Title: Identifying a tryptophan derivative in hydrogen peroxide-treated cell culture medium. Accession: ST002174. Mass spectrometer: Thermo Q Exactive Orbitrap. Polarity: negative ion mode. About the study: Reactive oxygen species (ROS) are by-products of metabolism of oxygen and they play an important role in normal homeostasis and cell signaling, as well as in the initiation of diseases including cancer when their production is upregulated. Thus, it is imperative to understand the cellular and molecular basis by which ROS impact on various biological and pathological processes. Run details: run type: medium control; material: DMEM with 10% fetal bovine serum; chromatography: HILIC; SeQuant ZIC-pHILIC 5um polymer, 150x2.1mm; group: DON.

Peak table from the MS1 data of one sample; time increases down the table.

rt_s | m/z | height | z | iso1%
633 | 199.804 | 6.3e4 | - | -
633 | 163.062 | 5.7e4 | - | -
633 | 160.841 | 5.6e4 | - | -
633 | 317.996 | 5.4e4 | - | -
633 | 162.838 | 4.8e4 | - | -
633 | 729.241 | 4.0e4 | - | -
633 | 168.042 | 3.8e4 | - | -
633 | 347.076 | 3.4e4 | - | -
633 | 121.051 | 3.2e4 | - | -
633 | 171.102 | 3.1e4 | - | -
633 | 171.831 | 3.0e4 | - | -
633 | 182.058 | 2.6e4 | - | -
633 | 72.992 | 2.6e4 | - | -
633 | 144.066 | 2.6e4 | - | -
633 | 231.098 | 2.5e4 | - | -
633 | 628.524 | 2.4e4 | - | -
633 | 185.118 | 2.3e4 | - | -
633 | 177.077 | 2.1e4 | - | -
633 | 461.772 | 2.1e4 | - | -
633 | 108.019 | 2.1e4 | - | -
633 | 905.067 | 1.8e4 | - | -
633 | 353.545 | 1.7e4 | - | -
633 | 186.998 | 1.7e4 | - | -
633 | 141.055 | 1.7e4 | - | -
633 | 164.034 | 1.6e4 | - | -
633 | 149.046 | 1.6e4 | - | -
635 | 78.958 | 1.7e5 | - | -
635 | 195.810 | 9.8e4 | - | -
635 | 228.965 | 5.0e4 | - | -
635 | 91.039 | 4.9e4 | - | -
635 | 157.086 | 4.7e4 | - | -
635 | 99.019 | 4.3e4 | - | -
635 | 215.204 | 3.9e4 | - | -
635 | 214.861 | 3.4e4 | - | -
635 | 209.009 | 3.1e4 | - | -
635 | 155.008 | 2.3e4 | - | -
635 | 138.066 | 1.8e4 | - | -
635 | 190.014 | 1.8e4 | - | -
635 | 199.076 | 1.7e4 | - | -
635 | 228.064 | 1.7e4 | - | -
